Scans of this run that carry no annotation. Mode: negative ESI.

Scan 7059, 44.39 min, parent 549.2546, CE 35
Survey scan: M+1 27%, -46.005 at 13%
**Vs, > 60 %** 503.282
**W, ≤ 5 %** 373.288

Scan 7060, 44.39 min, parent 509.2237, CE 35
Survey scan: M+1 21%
**Vs, > 60 %** 463.267

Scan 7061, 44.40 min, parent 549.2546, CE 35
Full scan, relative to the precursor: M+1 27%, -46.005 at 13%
**Vs, > 60 %** 504.385
**M, 5–25 %** 179.224; 307.164; 373.383; 374.271; 417.023; 470.206; 490.111; 503.298; 506.471; 514.101; 520.184; 532.260
**W, ≤ 5 %** 305.178; 316.264; 322.362; 362.186; 382.399; 418.443; 460.145; 488.650; 498.722; 508.652; 518.131

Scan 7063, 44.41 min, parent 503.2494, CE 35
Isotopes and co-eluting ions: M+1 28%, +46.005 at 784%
**Vs, > 60 %** 371.315; 457.290
**M, 5–25 %** 160.995
**W, ≤ 5 %** 209.149; 233.066; 293.181

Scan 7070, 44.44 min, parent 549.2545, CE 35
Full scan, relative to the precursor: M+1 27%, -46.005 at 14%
**Vs, > 60 %** 504.389
**W, ≤ 5 %** 503.256; 532.560

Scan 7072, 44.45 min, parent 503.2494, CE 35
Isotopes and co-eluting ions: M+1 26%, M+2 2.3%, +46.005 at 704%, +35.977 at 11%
**Vs, > 60 %** 371.266; 457.207
**M, 5–25 %** 161.030
**W, ≤ 5 %** 209.161; 233.068; 293.177

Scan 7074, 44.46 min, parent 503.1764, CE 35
**Vs, > 60 %** 371.223; 457.271
**M, 5–25 %** 161.115

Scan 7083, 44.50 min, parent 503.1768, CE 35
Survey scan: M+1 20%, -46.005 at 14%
**Vs, > 60 %** 457.238
**S, 25–60 %** 371.317
**W, ≤ 5 %** 160.969; 209.151

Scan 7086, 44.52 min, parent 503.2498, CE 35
**Vs, > 60 %** 457.194
**S, 25–60 %** 371.258
**W, ≤ 5 %** 161.029

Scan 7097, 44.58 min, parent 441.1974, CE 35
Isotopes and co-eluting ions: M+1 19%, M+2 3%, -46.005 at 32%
**Vs, > 60 %** 395.245

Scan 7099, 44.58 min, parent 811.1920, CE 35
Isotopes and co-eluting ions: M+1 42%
**Vs, > 60 %** 767.284

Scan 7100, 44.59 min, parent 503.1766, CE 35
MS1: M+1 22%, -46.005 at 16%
**Vs, > 60 %** 457.283
**S, 25–60 %** 371.216
**W, ≤ 5 %** 160.954

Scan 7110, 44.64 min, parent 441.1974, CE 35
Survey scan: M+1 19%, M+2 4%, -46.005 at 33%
**Vs, > 60 %** 395.238

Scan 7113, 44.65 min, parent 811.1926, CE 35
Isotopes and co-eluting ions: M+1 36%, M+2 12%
**Vs, > 60 %** 767.270

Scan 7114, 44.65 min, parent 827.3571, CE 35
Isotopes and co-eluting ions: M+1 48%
**Vs, > 60 %** 387.129; 808.720
**S, 25–60 %** 433.269; 501.009; 651.498; 707.611; 737.405; 739.395; 782.337; 783.135; 791.250
**M, 5–25 %** 319.329; 408.720; 415.258; 499.186; 552.814; 661.397; 668.438; 693.636; 696.097; 703.596; 734.661; 748.854; 764.105; 765.942; 783.757; 784.992; 809.403

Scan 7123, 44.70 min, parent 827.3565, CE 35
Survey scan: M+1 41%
**Vs, > 60 %** 387.171; 433.275; 501.173; 651.543; 783.330; 808.216; 809.475
**S, 25–60 %** 395.060; 581.387; 650.633; 671.342; 694.329; 736.008; 782.481; 794.290; 804.887
**M, 5–25 %** 511.517; 553.447; 582.173; 583.113; 614.956; 618.536; 653.177; 664.925; 711.300; 723.119; 737.480; 739.938

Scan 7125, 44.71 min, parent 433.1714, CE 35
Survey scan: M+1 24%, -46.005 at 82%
**Vs, > 60 %** 387.124
**M, 5–25 %** 270.079
**W, ≤ 5 %** 269.113; 271.161

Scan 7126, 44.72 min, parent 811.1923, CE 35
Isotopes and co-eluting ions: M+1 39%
**Vs, > 60 %** 767.293

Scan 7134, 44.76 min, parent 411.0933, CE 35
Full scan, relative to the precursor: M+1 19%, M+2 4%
**Vs, > 60 %** 367.228
**W, ≤ 5 %** 241.144; 242.251; 243.129

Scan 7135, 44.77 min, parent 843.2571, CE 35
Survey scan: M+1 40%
**Vs, > 60 %** 825.454
**S, 25–60 %** 367.177; 410.934; 486.335; 667.483; 798.406; 824.552
**M, 5–25 %** 287.264; 387.206; 433.178; 485.291; 501.153; 505.482; 515.301; 621.711; 635.662; 639.598; 664.008; 665.486; 666.531; 676.500; 681.613; 707.522; 755.440; 757.493; 780.633; 799.433; 810.468

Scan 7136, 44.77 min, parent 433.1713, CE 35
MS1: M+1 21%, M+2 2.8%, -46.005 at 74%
**Vs, > 60 %** 387.131
**M, 5–25 %** 269.151; 270.089
**W, ≤ 5 %** 271.192

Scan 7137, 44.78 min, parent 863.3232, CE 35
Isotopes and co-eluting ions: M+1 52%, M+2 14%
**Vs, > 60 %** 387.180
**M, 5–25 %** 327.190; 345.144; 431.337; 686.862; 777.441; 819.289; 844.495; 845.383
**W, ≤ 5 %** 411.926; 430.376; 587.644; 683.306; 685.508; 687.552; 771.415; 774.984; 800.620; 802.453; 818.286; 826.974; 843.367

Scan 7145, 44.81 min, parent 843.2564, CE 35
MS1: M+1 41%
**Vs, > 60 %** 825.561
**S, 25–60 %** 665.477; 666.676; 667.543; 824.405
**M, 5–25 %** 367.197; 410.939; 433.351; 487.372; 505.568; 516.224; 524.383; 648.473; 664.617; 681.451; 760.402; 763.638; 769.079; 798.413; 799.056; 806.262; 812.572
**W, ≤ 5 %** 276.248; 347.368; 489.489; 635.378; 713.036; 807.413

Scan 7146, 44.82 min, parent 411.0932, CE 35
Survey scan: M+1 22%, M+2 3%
**Vs, > 60 %** 367.139

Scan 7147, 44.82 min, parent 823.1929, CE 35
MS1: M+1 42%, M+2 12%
**Vs, > 60 %** 367.299; 410.923; 778.381
**S, 25–60 %** 779.369; 804.845
**M, 5–25 %** 352.348; 527.011; 538.424; 605.461; 646.519; 647.388; 649.477; 666.385; 687.406; 733.285; 735.220; 737.515; 763.360; 791.420; 805.545
**W, ≤ 5 %** 313.208; 381.408; 506.364; 546.537; 557.301; 614.619; 641.422; 701.228

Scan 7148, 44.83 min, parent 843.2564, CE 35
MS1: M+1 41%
**Vs, > 60 %** 825.567
**S, 25–60 %** 667.544; 826.477
**M, 5–25 %** 367.056; 488.690; 505.543; 619.399; 649.654; 665.508; 668.788; 681.280; 725.515; 757.190; 781.391; 783.349; 798.781; 800.476; 807.435
**W, ≤ 5 %** 493.686; 552.381; 562.241; 585.565; 607.911; 663.637; 683.164; 698.366; 806.267; 815.489

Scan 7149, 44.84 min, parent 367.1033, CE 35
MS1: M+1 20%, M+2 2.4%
**Vs, > 60 %** 119.010; 162.976
**M, 5–25 %** 117.062

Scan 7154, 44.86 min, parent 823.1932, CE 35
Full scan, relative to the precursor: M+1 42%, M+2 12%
**Vs, > 60 %** 778.382
**S, 25–60 %** 367.208
**M, 5–25 %** 410.832; 483.485; 509.515; 595.278; 624.473; 634.414; 640.994; 643.259; 661.687; 692.350; 699.792; 723.628; 757.173; 761.675; 762.577; 763.376; 779.179; 790.816; 804.219; 805.035
**W, ≤ 5 %** 547.290; 609.190; 645.575; 646.352; 742.526; 791.541

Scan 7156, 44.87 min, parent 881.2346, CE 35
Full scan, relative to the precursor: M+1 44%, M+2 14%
**Vs, > 60 %** 836.318; 837.192; 844.522; 863.422
**S, 25–60 %** 543.557; 701.559; 704.167; 705.275; 751.015; 862.400
**M, 5–25 %** 399.323; 417.355; 435.461; 481.259; 483.303; 525.569; 538.254; 675.342; 680.242; 698.318; 749.267; 792.915; 793.967; 795.058; 817.634; 821.502; 845.596; 849.512

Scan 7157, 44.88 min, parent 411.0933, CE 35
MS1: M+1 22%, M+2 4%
**Vs, > 60 %** 367.115

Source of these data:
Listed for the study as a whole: Petroselinum crispum, blank sample
Mass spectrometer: LTQ-FT (Thermo Fisher Scientific)
Run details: organism: Petroselinum crispum; cultivar: Paramount; treatment: cultivation shelf grown; tissue: shoot
Study: LC-MS analysis of parsley
